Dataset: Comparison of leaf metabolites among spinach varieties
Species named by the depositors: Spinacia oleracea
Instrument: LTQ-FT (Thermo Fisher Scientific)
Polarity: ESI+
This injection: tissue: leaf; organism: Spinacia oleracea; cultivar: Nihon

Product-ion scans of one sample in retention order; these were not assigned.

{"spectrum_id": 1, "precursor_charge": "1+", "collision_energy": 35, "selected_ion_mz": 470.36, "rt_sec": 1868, "mass_to_charge": [202.43, 217.08, 239.00, 252.11, 282.23, 295.92, 308.26, 368.48, 377.69, 380.27, 381.55, 393.30, 395.97, 407.16, 409.71, 412.10, 424.19, 428.40, 429.46, 435.13, 437.44, 442.99, 447.02, 452.06, 453.05, 458.54, 460.44, 461.42], "h": [8, 14, 7, 15, 27, 6, 32, 21, 23, 13, 19, 13, 9, 15, 25, 11, 38, 9, 68, 14, 12, 14, 38, 80, 100, 30, 14, 77]}

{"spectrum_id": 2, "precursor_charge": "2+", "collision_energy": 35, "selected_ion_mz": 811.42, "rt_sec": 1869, "mass_to_charge": [308.15, 666.42, 671.67, 680.21, 680.93, 722.89, 727.68, 728.33, 736.75, 737.45, 780.40, 788.54, 793.57, 802.00, 994.55, 995.46, 1065.45, 1066.57, 1164.60, 1165.49, 1166.49, 1221.68, 1222.50, 1223.54], "h": [3, 18, 3, 60, 18, 19, 3, 4, 100, 29, 3, 24, 12, 4, 2, 3, 5, 9, 10, 20, 7, 4, 8, 2]}

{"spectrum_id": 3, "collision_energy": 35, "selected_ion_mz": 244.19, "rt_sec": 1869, "mass_to_charge": [226.18], "h": [100]}

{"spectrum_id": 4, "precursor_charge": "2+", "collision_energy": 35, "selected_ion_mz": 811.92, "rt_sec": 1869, "mass_to_charge": [308.19, 666.22, 666.84, 667.57, 672.01, 680.16, 680.95, 722.99, 724.04, 728.60, 736.67, 737.45, 738.47, 788.93, 793.76, 794.50, 802.35, 995.70, 1066.44, 1067.49, 1164.39, 1165.58, 1166.54, 1167.62, 1221.66, 1222.47, 1223.57, 1224.59], "h": [4, 10, 5, 2, 2, 22, 42, 14, 5, 6, 30, 100, 3, 14, 4, 10, 3, 5, 6, 5, 4, 14, 18, 3, 2, 4, 7, 2]}

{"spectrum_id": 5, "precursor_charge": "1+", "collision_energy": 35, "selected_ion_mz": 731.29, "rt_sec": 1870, "mass_to_charge": [448.19, 564.06, 576.16, 595.20, 608.15, 613.21, 655.21, 681.06, 699.14], "h": [2, 2, 11, 4, 21, 5, 6, 6, 100]}

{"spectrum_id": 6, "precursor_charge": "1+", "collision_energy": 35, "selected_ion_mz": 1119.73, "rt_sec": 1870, "mass_to_charge": [828.10, 836.99, 1060.56, 1100.67], "h": [42, 59, 82, 100]}

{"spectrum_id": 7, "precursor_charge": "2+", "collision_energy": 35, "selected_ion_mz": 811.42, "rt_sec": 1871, "mass_to_charge": [308.24, 456.15, 666.15, 666.95, 680.35, 681.35, 722.82, 723.51, 728.03, 736.75, 737.42, 788.45, 793.17, 793.99, 802.05, 994.58, 995.54, 1065.45, 1066.46, 1067.37, 1164.47, 1165.47, 1166.44, 1221.58, 1222.59], "h": [3, 2, 16, 3, 59, 4, 14, 2, 7, 100, 26, 22, 5, 7, 3, 3, 3, 4, 8, 3, 9, 15, 6, 3, 8]}

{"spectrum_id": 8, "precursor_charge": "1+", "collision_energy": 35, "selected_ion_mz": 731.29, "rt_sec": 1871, "mass_to_charge": [385.11, 576.14, 595.19, 608.09, 613.31, 655.09, 681.22, 699.17], "h": [2, 9, 2, 17, 5, 5, 5, 100]}

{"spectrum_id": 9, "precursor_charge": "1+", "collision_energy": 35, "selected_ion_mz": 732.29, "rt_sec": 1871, "mass_to_charge": [576.12, 577.11, 608.40, 609.27, 614.28, 656.25, 682.24, 700.09], "h": [3, 7, 6, 12, 4, 5, 5, 100]}

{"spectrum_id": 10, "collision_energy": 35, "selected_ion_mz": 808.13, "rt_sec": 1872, "mass_to_charge": [563.43, 602.79, 606.03, 619.90, 628.99, 635.19, 642.37, 658.73, 676.99, 685.29, 685.99, 696.81, 718.19, 719.33, 727.86, 733.12, 734.09, 741.99, 743.00, 759.98, 761.73, 767.24, 768.13, 780.41, 781.45, 788.35, 790.43, 791.33], "h": [3, 4, 3, 4, 7, 4, 4, 3, 3, 12, 6, 7, 7, 4, 2, 11, 6, 28, 3, 100, 3, 10, 4, 3, 3, 5, 5, 3]}

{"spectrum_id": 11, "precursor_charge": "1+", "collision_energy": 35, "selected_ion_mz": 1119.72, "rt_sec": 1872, "mass_to_charge": [419.16, 638.32, 683.41, 781.56, 957.08], "h": [17, 31, 5, 3, 100]}

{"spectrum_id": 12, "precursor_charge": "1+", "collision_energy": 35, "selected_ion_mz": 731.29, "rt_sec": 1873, "mass_to_charge": [576.18, 595.15, 608.11, 613.31, 645.17, 655.14, 681.23, 699.17], "h": [11, 2, 15, 5, 2, 7, 4, 100]}
